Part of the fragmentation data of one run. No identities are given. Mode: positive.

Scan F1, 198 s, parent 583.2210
110.0612 <52>
112.0776 <10>
120.0807 <53>
138.0554 <58>
139.0602 <6>
146.0613 <36>
147.0619 <4>
208.1030 <4>
247.1041 <8>
247.1133 <4>
248.1131 <5>
257.1259 <25>
258.1475 <5>
265.1196 <100>
265.1327 <16>
266.1241 <5>
282.1100 <6>
283.0977 <6>
283.1142 <22>
384.1538 <9>
385.1672 <4>
402.1657 <15>

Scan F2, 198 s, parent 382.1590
84.0800 <100>
84.0868 <21>
91.0534 <27>
120.0700 <14>
124.0253 <11>
137.0850 <11>
138.0320 <12>
144.0877 <15>
144.1040 <33>
144.1132 <11>
152.1198 <10>
160.1073 <26>
160.1155 <13>
173.0176 <12>
176.1149 <25>
188.0779 <10>
206.1308 <12>
207.1575 <12>
224.1178 <12>
233.1301 <12>
236.1220 <11>
323.1970 <11>

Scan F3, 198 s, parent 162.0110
68.9959 <17>
69.0004 <18>
71.9951 <11>
73.0019 <15>
77.0345 <14>
77.0407 <28>
79.0566 <12>
88.0227 <100>
91.0539 <54>
91.0585 <18>
106.0705 <12>
111.0428 <35>
117.0735 <14>
118.0738 <18>
127.0556 <12>
130.0704 <11>
132.0789 <20>
133.0829 <15>
134.0685 <11>
144.0791 <13>
145.0748 <31>
146.0981 <83>

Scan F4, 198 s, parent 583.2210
110.0598 <69>
120.0807 <55>
120.0913 <8>
138.0551 <62>
146.0606 <65>
147.0645 <6>
238.1141 <6>
247.1170 <8>
257.1301 <46>
265.1213 <100>
266.1242 <15>
282.1180 <10>
283.1020 <15>
283.1127 <14>
283.1205 <6>
315.2470 <5>
384.1547 <11>
385.1652 <7>
402.1739 <27>
440.2143 <6>
550.8740 <5>
566.3035 <7>

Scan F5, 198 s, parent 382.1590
70.0642 <8>
81.0711 <8>
84.0821 <100>
91.0552 <16>
110.0985 <10>
135.0740 <8>
136.0740 <9>
144.0688 <10>
144.1031 <47>
147.0788 <9>
160.1098 <8>
183.0678 <8>
206.1223 <17>
220.1426 <9>
228.1779 <11>
249.1147 <9>
260.1235 <8>
270.1303 <10>
274.1334 <8>
288.1499 <10>
303.2116 <10>
304.1392 <8>

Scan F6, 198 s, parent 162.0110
65.0426 <20>
68.9945 <15>
68.9990 <33>
77.0392 <15>
77.0460 <13>
88.0224 <100>
88.0325 <19>
91.0560 <23>
92.0351 <13>
92.0588 <14>
93.0341 <16>
106.0638 <12>
107.0552 <16>
111.0417 <29>
120.0770 <11>
120.0866 <10>
132.0847 <13>
134.1007 <28>
135.0926 <17>
146.0935 <30>
146.1051 <57>
147.1083 <10>

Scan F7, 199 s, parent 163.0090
65.0427 <24>
68.9967 <42>
77.0385 <96>
79.0540 <39>
88.0275 <33>
89.0248 <18>
89.0365 <24>
91.0526 <33>
91.0582 <44>
92.0623 <23>
93.0331 <67>
93.0379 <39>
103.0546 <30>
107.0445 <25>
107.0512 <69>
111.0454 <100>
118.0650 <22>
121.0905 <24>
121.0965 <26>
135.0476 <53>
135.0951 <28>
136.0855 <36>

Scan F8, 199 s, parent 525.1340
138.1012 <7>
179.0823 <10>
205.0801 <11>
230.0606 <6>
230.0728 <11>
231.0682 <12>
240.1811 <7>
243.1199 <9>
274.0739 <100>
293.1310 <8>
331.1068 <8>
344.1319 <7>
347.1330 <7>
348.0454 <8>
354.2475 <8>
365.1292 <17>
365.1482 <23>
374.1486 <7>
387.2429 <9>
439.2253 <10>
507.2648 <11>
508.2506 <13>

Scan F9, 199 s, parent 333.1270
98.0971 <21>
109.1021 <31>
114.0589 <17>
125.1049 <29>
135.0750 <20>
143.0677 <27>
179.1016 <18>
193.1227 <20>
204.9797 <100>
204.9891 <26>
209.1360 <17>
237.0069 <22>
251.1026 <21>
252.0562 <19>
252.0877 <28>
259.1900 <18>
269.1634 <23>
274.1415 <21>
275.0597 <23>
290.1882 <24>
315.0999 <29>
316.1799 <24>

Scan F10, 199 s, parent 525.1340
147.0761 <10>
164.0710 <10>
177.0966 <12>
220.1283 <10>
221.0959 <11>
221.1133 <16>
230.0696 <10>
230.1356 <13>
274.0674 <100>
275.0866 <12>
293.1000 <11>
331.1069 <16>
351.0721 <11>
378.1219 <11>
395.1925 <21>
421.2050 <14>
437.2508 <16>
439.2093 <15>
447.1882 <11>
451.2332 <12>
478.7897 <12>
483.2596 <11>

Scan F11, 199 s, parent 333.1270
74.0655 <9>
139.0796 <9>
143.0657 <10>
146.0684 <24>
150.0217 <9>
160.9906 <12>
187.1230 <9>
201.0986 <10>
202.1274 <9>
204.9818 <100>
205.9792 <9>
228.0388 <11>
230.1196 <11>
231.0300 <25>
242.1213 <10>
252.0061 <15>
252.0897 <21>
252.1088 <9>
259.0178 <19>
277.1192 <10>
287.0188 <17>
300.0996 <10>

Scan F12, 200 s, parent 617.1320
120.0825 <4>
144.0705 <2>
146.0545 <2>
172.0603 <4>
188.1508 <2>
265.1194 <12>
282.1171 <2>
436.1721 <5>
437.0859 <3>
479.1009 <8>
491.0918 <2>
497.1196 <6>
509.1002 <9>
509.1190 <2>
527.1151 <11>
527.1378 <6>
540.7379 <2>
563.1186 <3>
581.1311 <15>
582.1324 <2>
599.1379 <100>
600.1394 <23>

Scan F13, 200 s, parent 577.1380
156.0835 <8>
303.1525 <8>
307.0587 <14>
325.0732 <24>
349.0673 <18>
379.0845 <100>
391.0834 <30>
401.2132 <8>
409.0967 <51>
410.0949 <12>
427.0980 <68>
439.1093 <25>
457.1099 <48>
458.1067 <12>
481.1196 <44>
482.1061 <15>
499.1371 <18>
511.1244 <15>
523.1245 <37>
524.1314 <14>
541.1450 <24>
542.1416 <13>

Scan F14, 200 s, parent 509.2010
120.0832 <66>
127.0433 <56>
130.0885 <63>
158.0549 <48>
166.1347 <51>
178.1019 <62>
202.1333 <55>
240.1038 <70>
252.9707 <47>
258.1207 <53>
359.1444 <47>
360.1564 <100>
376.2141 <53>
389.1826 <52>
390.2823 <72>
395.2629 <56>
408.1881 <59>
411.1729 <49>
451.2069 <55>
491.1782 <52>
491.2628 <58>
492.2738 <84>

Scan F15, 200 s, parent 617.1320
120.0841 <15>
146.0596 <9>
172.0585 <16>
265.1165 <27>
265.1364 <4>
268.9886 <4>
317.1180 <5>
407.2410 <4>
436.1664 <4>
436.1875 <7>
479.0951 <12>
491.1215 <6>
497.1031 <15>
497.1221 <5>
509.1106 <12>
527.1153 <5>
556.1966 <5>
563.1194 <6>
581.1296 <16>
581.1519 <7>
599.1398 <100>
600.1417 <18>

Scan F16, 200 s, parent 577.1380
146.0727 <20>
156.0822 <44>
243.1040 <22>
349.0738 <28>
380.0863 <32>
391.0767 <26>
409.0928 <100>
409.1230 <21>
410.0949 <26>
421.0875 <33>
427.1036 <62>
440.1020 <24>
457.1041 <45>
457.1239 <66>
458.1237 <23>
481.1187 <80>
482.1270 <25>
499.1225 <42>
505.1306 <26>
523.1237 <26>
541.1335 <41>
559.2990 <26>

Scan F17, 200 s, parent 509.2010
104.1068 <38>
120.0846 <55>
130.0675 <71>
137.0572 <43>
158.0978 <100>
184.0718 <37>
184.0829 <60>
216.0953 <43>
233.1722 <39>
248.1778 <36>
268.1161 <59>
271.1526 <72>
285.1417 <50>
316.1944 <65>
323.0485 <37>
374.1878 <45>
385.0715 <51>
388.1696 <52>
449.2798 <66>
451.2354 <43>
466.1330 <44>
491.2250 <38>

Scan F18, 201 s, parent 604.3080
86.0964 <12>
86.1000 <21>
127.0408 <13>
143.1172 <22>
147.0776 <25>
201.1231 <13>
234.1115 <100>
240.1339 <35>
242.1470 <11>
258.1420 <41>
309.1548 <10>
325.2228 <18>
327.1768 <16>
329.1912 <11>
343.2431 <10>
345.2082 <13>
347.1891 <14>
353.2234 <16>
430.2627 <27>
434.2314 <16>
458.2564 <13>
586.3127 <16>

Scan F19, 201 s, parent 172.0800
71.9342 <16>
77.0397 <9>
89.9412 <11>
91.0533 <9>
91.0625 <10>
103.0536 <10>
105.0748 <9>
115.0558 <51>
117.0562 <10>
120.0596 <9>
127.0532 <9>
128.0628 <19>
129.0674 <9>
130.0647 <13>
130.0701 <15>
132.0821 <9>
143.0654 <9>
144.0788 <20>
156.0860 <34>
157.0899 <100>
158.0984 <12>
170.0983 <10>

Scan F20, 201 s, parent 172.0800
91.0521 <25>
115.0571 <20>
118.0624 <19>
127.0476 <27>
128.0496 <52>
128.0633 <24>
129.0701 <21>
129.0766 <25>
130.0645 <18>
130.0761 <21>
132.0405 <18>
141.0746 <20>
143.0730 <18>
145.0776 <26>
145.1048 <19>
156.0433 <18>
156.0795 <22>
156.0881 <45>
157.0798 <42>
157.0895 <100>
170.1039 <20>
172.0824 <24>

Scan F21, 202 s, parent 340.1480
89.0574 <12>
98.0960 <36>
103.0437 <16>
103.0500 <13>
114.0924 <27>
138.1281 <20>
149.0190 <100>
149.0269 <82>
156.1398 <78>
162.0930 <26>
164.1113 <17>
169.0687 <15>
174.1472 <52>
174.1569 <17>
192.1632 <14>
220.0799 <18>
220.1350 <18>
231.0863 <16>
256.9813 <12>
275.1352 <12>
278.1839 <12>
340.1514 <27>

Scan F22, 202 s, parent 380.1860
86.0980 <5>
107.0912 <9>
110.0715 <7>
114.0533 <7>
156.0848 <12>
174.0851 <5>
209.1619 <6>
228.1358 <5>
233.0628 <6>
236.1103 <5>
252.1264 <6>
262.0518 <8>
266.1839 <100>
266.1985 <25>
267.1852 <9>
267.1942 <9>
269.0605 <4>
277.1537 <5>
280.1639 <8>
319.1838 <6>
344.2150 <8>
346.1819 <7>

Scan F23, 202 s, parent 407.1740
98.1032 <49>
120.0843 <52>
121.1081 <80>
138.0917 <51>
143.0913 <49>
149.0925 <65>
166.9303 <54>
171.1112 <49>
173.0985 <62>
177.0871 <100>
177.0982 <70>
213.0624 <84>
219.1882 <61>
230.1547 <93>
233.0944 <51>
254.1480 <53>
271.0816 <55>
277.1181 <47>
278.0900 <56>
281.1485 <47>
315.1606 <52>
347.1640 <51>

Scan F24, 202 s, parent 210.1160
82.0656 <9>
92.0616 <12>
106.0828 <18>
108.0846 <30>
112.0792 <11>
114.9765 <12>
133.0751 <9>
135.0841 <15>
136.0743 <27>
136.0827 <9>
136.1136 <10>
137.0837 <34>
138.0854 <24>
138.0936 <89>
148.0710 <17>
149.0813 <12>
151.0917 <14>
151.1364 <10>
162.0913 <22>
164.0974 <19>
192.1394 <100>
193.1403 <10>

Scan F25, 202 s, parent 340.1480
91.0611 <13>
98.0976 <31>
103.0390 <18>
111.0502 <14>
114.0947 <14>
116.1054 <11>
120.0691 <13>
133.1019 <11>
135.0815 <11>
149.0217 <81>
149.0303 <37>
152.1105 <14>
156.1390 <34>
157.1443 <11>
174.1502 <100>
203.8755 <18>
207.0713 <15>
236.1555 <20>
248.1277 <13>
249.1374 <11>
280.1155 <15>
322.1317 <11>

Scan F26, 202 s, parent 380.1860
98.0703 <4>
122.0667 <4>
142.1028 <4>
145.0607 <4>
156.0799 <10>
165.0991 <3>
178.0935 <4>
179.0739 <3>
187.1066 <6>
193.0563 <4>
195.0801 <5>
200.1198 <4>
208.1404 <3>
211.1105 <5>
222.1496 <6>
233.0851 <4>
244.1023 <4>
262.1183 <4>
266.1837 <100>
267.1944 <17>
294.0990 <4>
362.1395 <3>

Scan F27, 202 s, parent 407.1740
97.0718 <31>
100.1180 <39>
102.0565 <31>
129.1028 <35>
131.0839 <35>
145.0815 <31>
150.0690 <40>
150.1138 <35>
156.1371 <30>
173.0602 <40>
177.0874 <100>
275.0734 <31>
278.0376 <31>
284.2066 <69>
309.1861 <45>
326.1584 <53>
326.2177 <36>
338.0960 <37>
340.6646 <30>
347.1772 <92>
372.1324 <36>
391.1080 <54>

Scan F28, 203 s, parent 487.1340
109.0282 <21>
120.0806 <27>
125.0955 <16>
145.0556 <8>
153.0922 <100>
154.0940 <8>
155.0083 <23>
162.0939 <8>
171.1033 <22>
171.1173 <10>
172.1064 <11>
227.1221 <13>
227.1336 <12>
228.1314 <15>
245.1364 <20>
307.0968 <55>
327.1467 <10>
377.1023 <8>
412.1595 <8>
456.2559 <8>
469.2421 <9>
469.3330 <12>

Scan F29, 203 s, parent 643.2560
112.0762 <3>
120.0795 <5>
120.0863 <8>
138.0562 <26>
146.0584 <12>
156.0795 <3>
247.1106 <4>
257.1270 <21>
257.1404 <5>
258.1351 <7>
265.1210 <100>
266.1237 <9>
282.1151 <3>
283.1088 <10>
384.1540 <11>
384.1749 <4>
402.1681 <99>
403.1637 <11>
403.1776 <12>
464.1761 <3>
477.0776 <3>
490.8999 <3>

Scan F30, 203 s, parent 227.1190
67.0573 <10>
69.0697 <9>
82.0665 <11>
83.0830 <8>
91.0507 <6>
97.0389 <100>
97.0462 <40>
98.0425 <7>
104.9279 <7>
105.0707 <8>
107.0846 <15>
111.0630 <7>
111.0883 <8>
124.0847 <14>
135.0801 <7>
153.0751 <7>
155.0576 <10>
167.1152 <18>
168.0409 <7>
182.0874 <7>
186.0403 <6>
194.0958 <11>

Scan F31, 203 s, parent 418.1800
98.0985 <18>
113.0951 <14>
114.0567 <100>
124.0938 <16>
128.0710 <16>
146.0612 <20>
156.1389 <37>
158.0511 <22>
174.0771 <28>
174.1469 <32>
174.1562 <15>
192.1629 <24>
205.0691 <16>
246.0928 <36>
280.0583 <35>
292.0183 <14>
298.1810 <17>
300.1225 <19>
343.1369 <15>
344.1496 <27>
358.2120 <15>
387.2227 <15>

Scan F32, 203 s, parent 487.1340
120.0820 <76>
125.1021 <9>
146.0596 <9>
153.0842 <20>
153.0928 <100>
154.0933 <16>
155.0110 <41>
162.0890 <11>
162.0974 <12>
171.1031 <16>
171.1115 <8>
201.1288 <10>
227.1178 <6>
227.1291 <18>
242.1330 <7>
245.1360 <23>
245.1460 <11>
245.1928 <7>
296.1318 <6>
307.0930 <33>
326.1337 <7>
353.2126 <10>

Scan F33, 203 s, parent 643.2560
110.0591 <6>
110.0677 <4>
120.0792 <8>
120.0867 <10>
138.0557 <15>
138.0648 <6>
146.0609 <14>
247.1116 <7>
257.1287 <28>
258.1359 <2>
258.1457 <2>
265.1194 <66>
266.1198 <7>
283.1081 <7>
283.1208 <2>
319.0417 <3>
384.1540 <11>
385.1753 <2>
402.1671 <100>
403.1674 <20>
404.1796 <3>
583.2413 <6>

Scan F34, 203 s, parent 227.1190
79.0553 <6>
81.0716 <10>
85.0426 <9>
91.0544 <6>
97.0406 <100>
98.0479 <10>
107.0569 <7>
110.0642 <7>
111.0477 <5>
121.0631 <5>
123.0862 <7>
124.0843 <5>
124.1100 <9>
125.1003 <5>
131.0887 <8>
140.9577 <5>
144.0836 <8>
168.0765 <5>
171.1164 <11>
181.0823 <7>
182.0871 <7>
185.1195 <5>

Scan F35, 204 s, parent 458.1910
86.0982 <3>
102.0522 <3>
104.1072 <33>
104.1139 <14>
116.1124 <5>
125.0015 <6>
136.0758 <3>
140.0779 <2>
184.0758 <100>
185.0786 <3>
191.1055 <2>
206.0491 <5>
212.1096 <3>
213.0841 <3>
213.1615 <3>
224.1268 <2>
240.1017 <3>
347.1739 <3>
398.2593 <3>
423.0237 <3>
440.2063 <4>
440.3234 <5>

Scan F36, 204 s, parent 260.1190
95.0918 <8>
96.0803 <5>
97.0623 <8>
101.0714 <8>
114.0897 <100>
114.0982 <61>
120.0921 <5>
124.0739 <4>
124.0917 <6>
128.0495 <4>
130.0649 <21>
147.0982 <4>
148.1124 <6>
165.0955 <8>
174.0654 <5>
174.1309 <10>
175.1012 <6>
188.1048 <5>
201.0889 <8>
214.1339 <9>
214.1466 <27>
246.0858 <5>

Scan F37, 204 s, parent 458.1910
86.0959 <6>
104.1086 <44>
129.1000 <8>
129.1115 <5>
146.0642 <6>
171.1234 <4>
179.1029 <4>
184.0732 <100>
185.0753 <4>
186.1292 <5>
190.1683 <4>
207.0703 <4>
284.1394 <3>
346.1519 <5>
353.0320 <4>
376.9955 <4>
381.1354 <5>
397.1855 <4>
406.1628 <3>
412.1323 <3>
415.2435 <4>
440.2101 <5>

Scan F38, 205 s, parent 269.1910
67.0541 <22>
67.0601 <20>
95.0500 <18>
95.0544 <18>
96.0807 <13>
109.0678 <22>
109.1027 <100>
110.1023 <16>
111.0806 <24>
112.1126 <15>
116.0479 <14>
118.0698 <16>
124.1169 <21>
125.0987 <48>
126.0968 <13>
135.0798 <16>
137.0885 <17>
152.1090 <24>
153.0909 <78>
170.1179 <44>
180.0998 <14>
251.1191 <14>

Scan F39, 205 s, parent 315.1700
72.0493 <10>
91.0539 <9>
91.0584 <9>
96.0575 <17>
107.0520 <11>
113.0657 <11>
118.0481 <16>
118.0548 <19>
139.1124 <100>
139.1234 <16>
154.0946 <10>
155.0445 <14>
157.1204 <12>
160.0743 <42>
172.0544 <9>
174.1634 <10>
177.0969 <9>
177.1067 <25>
182.1196 <14>
187.0087 <9>
222.1605 <16>
229.0214 <12>

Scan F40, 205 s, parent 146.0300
75.0196 <5>
77.0365 <2>
77.0421 <2>
79.0574 <2>
91.0533 <3>
91.0593 <8>
92.0606 <2>
101.0390 <30>
102.0348 <4>
103.0550 <5>
117.0560 <5>
117.0686 <7>
118.0690 <2>
119.0584 <3>
127.0423 <2>
128.0500 <100>
129.0538 <10>
130.0673 <16>
131.0485 <4>
131.0570 <8>
131.0719 <16>
131.0777 <5>

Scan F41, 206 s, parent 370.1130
122.0709 <10>
128.1138 <14>
143.1258 <7>
161.1447 <8>
170.0471 <7>
171.0447 <9>
171.0565 <60>
189.0401 <6>
208.1708 <9>
226.1415 <10>
226.1520 <17>
228.0607 <6>
236.1434 <6>
240.0781 <100>
241.0759 <9>
261.1630 <7>
267.1297 <17>
296.0771 <26>
316.1162 <8>
352.1427 <17>
353.1975 <8>
368.1643 <7>

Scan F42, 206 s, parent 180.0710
51.0254 <25>
58.0640 <22>
79.0527 <19>
79.0629 <33>
91.0564 <29>
95.0506 <21>
95.0578 <19>
105.0732 <20>
106.0731 <28>
107.0474 <66>
107.0548 <100>
108.0878 <29>
117.0637 <31>
118.0735 <24>
135.0782 <98>
135.0896 <61>
136.0847 <32>
136.0927 <23>
137.0866 <26>
137.0941 <24>
152.0654 <27>
162.0961 <22>

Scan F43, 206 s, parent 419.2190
96.0560 <23>
107.0887 <12>
114.0566 <19>
135.1085 <13>
136.0723 <11>
136.0799 <10>
151.0796 <10>
155.1128 <11>
160.0654 <11>
160.0735 <18>
166.0591 <14>
177.0964 <21>
199.0637 <16>
211.1365 <16>
250.1544 <10>
250.1628 <10>
263.1734 <11>
286.1772 <15>
287.1825 <12>
387.2264 <100>
388.2303 <15>
401.1819 <10>

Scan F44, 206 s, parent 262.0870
83.0191 <8>
88.0312 <5>
116.0475 <48>
116.0550 <47>
119.0576 <6>
120.0813 <5>
126.9523 <6>
129.0733 <7>
142.0544 <12>
143.0604 <100>
144.0640 <5>
144.0708 <9>
144.0985 <7>
156.1351 <5>
159.1036 <6>
160.1100 <7>
180.0676 <6>
188.1070 <5>
199.0426 <9>
203.1394 <8>
216.1415 <9>
220.1396 <5>

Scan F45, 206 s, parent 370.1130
110.0726 <8>
114.0944 <10>
123.0825 <8>
133.0663 <8>
157.0497 <9>
170.0490 <10>
171.0544 <70>
171.0641 <46>
178.1266 <9>
201.1002 <9>
220.1321 <8>
226.1440 <20>
238.1478 <12>
240.0793 <100>
250.0666 <12>
267.1238 <10>
267.1352 <9>
268.0770 <13>
296.0707 <28>
352.1293 <8>
352.1429 <7>
353.2209 <10>

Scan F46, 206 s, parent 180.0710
77.0362 <14>
91.0562 <53>
93.0670 <11>
95.0438 <10>
107.0444 <26>
107.0529 <100>
117.0553 <14>
118.0724 <34>
121.0785 <23>
122.0881 <12>
128.0561 <11>
134.0980 <12>
135.0777 <52>
135.0837 <34>
135.0967 <37>
136.0126 <11>
136.0813 <14>
136.0933 <10>
137.0803 <13>
146.0591 <11>
152.0613 <15>
152.0963 <16>

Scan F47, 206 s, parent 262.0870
96.0578 <7>
104.0676 <8>
108.0817 <8>
116.0508 <56>
117.0528 <19>
121.0887 <6>
127.0852 <7>
131.0713 <6>
142.0465 <7>
143.0617 <100>
144.0685 <8>
147.0552 <6>
147.1005 <9>
148.1170 <6>
150.0675 <6>
160.1181 <11>
161.0650 <8>
161.1151 <6>
170.1038 <7>
202.1163 <7>
233.1221 <5>
262.0894 <6>

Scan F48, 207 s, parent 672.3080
146.0585 <22>
147.1086 <6>
172.0979 <19>
200.0907 <14>
274.1585 <10>
275.1448 <7>
282.1156 <8>
292.1655 <20>
345.1448 <6>
347.1114 <6>
347.1304 <44>
347.1698 <8>
348.1291 <52>
459.3009 <6>
473.2455 <10>
491.2540 <100>
492.2310 <5>
492.2517 <12>
492.2704 <11>
535.1917 <7>
585.0986 <6>
656.2802 <6>

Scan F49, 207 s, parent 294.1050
88.0203 <5>
88.0260 <8>
94.0721 <5>
94.9819 <3>
100.1160 <10>
110.0985 <5>
120.0807 <3>
122.0621 <4>
134.1051 <3>
149.0235 <100>
150.0272 <13>
151.0355 <6>
158.1082 <4>
160.0740 <4>
162.0398 <16>
162.0481 <11>
191.0691 <4>
193.1078 <4>
193.1175 <3>
223.1417 <6>
235.1542 <3>
251.1393 <4>

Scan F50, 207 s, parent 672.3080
112.0874 <19>
146.0557 <14>
147.1101 <10>
172.0982 <14>
200.0920 <11>
275.1724 <7>
292.1707 <27>
326.2443 <8>
330.1960 <11>
347.1252 <39>
348.1318 <46>
348.1490 <15>
398.0615 <8>
419.2030 <8>
491.2509 <82>
491.2723 <23>
492.2519 <16>
492.2715 <11>
526.2372 <10>
629.3159 <8>
657.7686 <11>
672.3141 <100>

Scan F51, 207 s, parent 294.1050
88.0238 <43>
108.0829 <6>
110.1006 <7>
120.0797 <8>
121.0334 <6>
131.0506 <6>
135.0995 <5>
149.0230 <76>
149.0331 <19>
150.0325 <7>
160.1166 <6>
161.0822 <8>
162.0426 <100>
174.0947 <5>
192.1771 <14>
194.1212 <5>
216.1358 <6>
223.1452 <9>
234.1527 <9>
235.1437 <5>
248.1580 <6>
276.1562 <7>

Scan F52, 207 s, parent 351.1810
56.0517 <21>
85.0704 <16>
99.0453 <21>
109.1062 <19>
126.0944 <18>
131.0844 <29>
158.0727 <16>
159.0833 <20>
159.0892 <23>
175.1160 <23>
177.0874 <100>
191.0775 <22>
206.1226 <16>
217.1327 <16>
247.1625 <27>
257.0416 <16>
261.1668 <18>
269.0584 <20>
270.0443 <17>
291.2240 <17>
292.0517 <26>
334.2048 <25>

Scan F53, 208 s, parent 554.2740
129.1094 <64>
146.0631 <19>
178.1051 <16>
179.1036 <15>
245.1266 <52>
246.1361 <24>
257.1640 <16>
269.1589 <16>
274.1562 <19>
293.1579 <18>
310.1747 <100>
310.1902 <42>
311.1880 <18>
336.1698 <63>
406.2419 <23>
428.2180 <15>
428.2417 <21>
455.2297 <17>
466.2035 <29>
483.2283 <23>
537.2265 <15>
538.2851 <17>

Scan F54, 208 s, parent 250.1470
81.0680 <8>
105.0683 <8>
109.0779 <9>
115.0536 <9>
122.0620 <14>
122.0952 <100>
122.1087 <13>
123.0548 <8>
123.0633 <15>
134.1000 <14>
146.0608 <16>
146.0785 <9>
150.0965 <8>
151.0396 <9>
160.0813 <19>
168.1053 <43>
169.0968 <10>
173.1294 <9>
174.1344 <10>
190.1211 <19>
191.1226 <9>
191.1456 <16>

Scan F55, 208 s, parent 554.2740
129.1017 <35>
129.1104 <28>
130.0750 <20>
146.0642 <30>
160.0766 <20>
177.1042 <27>
193.1003 <26>
228.0976 <27>
233.0960 <19>
234.1187 <34>
245.1271 <22>
245.1400 <24>
276.1424 <20>
310.1749 <100>
351.1570 <18>
390.0939 <30>
393.0909 <19>
422.2757 <18>
441.2090 <22>
483.2387 <41>
520.1439 <18>
537.2710 <28>

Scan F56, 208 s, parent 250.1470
105.0681 <12>
121.0644 <13>
122.0968 <100>
122.1058 <36>
130.0896 <12>
132.0796 <11>
134.0259 <14>
134.0976 <14>
145.0639 <11>
146.0591 <26>
146.0997 <13>
151.0425 <16>
160.0849 <14>
161.0831 <18>
162.0931 <23>
168.0986 <15>
168.1069 <50>
172.1151 <12>
178.1301 <11>
201.1497 <12>
224.0739 <20>
232.1787 <16>

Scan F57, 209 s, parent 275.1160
72.0374 <42>
120.0878 <36>
121.0283 <62>
131.0628 <59>
131.0713 <39>
132.0595 <38>
141.0691 <37>
144.0802 <42>
154.0842 <40>
157.1451 <35>
170.0980 <67>
174.0978 <37>
174.9898 <36>
176.1123 <45>
187.0846 <45>
188.0525 <54>
192.1101 <45>
211.0805 <33>
230.1597 <69>
258.0549 <100>
258.0898 <35>
261.0733 <33>

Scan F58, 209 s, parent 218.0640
86.0615 <88>
86.0686 <18>
114.0335 <18>
118.0333 <21>
129.0737 <11>
130.0309 <100>
130.0392 <62>
130.0693 <17>
131.0371 <17>
132.0802 <11>
134.0966 <16>
143.0731 <41>
143.0832 <26>
144.0786 <23>
145.0800 <12>
146.0657 <18>
148.1199 <12>
158.0962 <15>
161.0870 <14>
161.1128 <17>
174.1311 <18>
175.0964 <13>

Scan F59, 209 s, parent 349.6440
103.0525 <14>
103.0593 <15>
120.0806 <100>
121.1075 <12>
135.0773 <24>
138.0947 <13>
146.0648 <24>
147.0651 <15>
164.1091 <38>
165.0556 <19>
181.0573 <11>
186.0429 <11>
187.1275 <12>
190.1210 <12>
220.0371 <13>
225.1584 <35>
229.1007 <15>
231.0868 <12>
244.1439 <10>
253.1771 <11>
269.0410 <40>
306.0421 <11>

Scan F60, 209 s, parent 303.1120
125.1092 <35>
135.0645 <50>
147.0836 <31>
148.0754 <33>
153.0171 <53>
181.0590 <55>
193.0128 <30>
193.0237 <100>
200.1513 <30>
203.1173 <32>
210.1010 <33>
215.1266 <40>
217.1073 <37>
219.0867 <38>
220.0164 <31>
239.0573 <38>
242.1766 <65>
257.0578 <57>
277.1312 <31>
286.1043 <37>
286.1154 <36>
286.1770 <34>

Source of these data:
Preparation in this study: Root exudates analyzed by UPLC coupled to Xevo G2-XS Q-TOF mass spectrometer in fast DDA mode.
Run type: pooled QC
Title: CoverCrop RootExudates LCMS/MS DDA
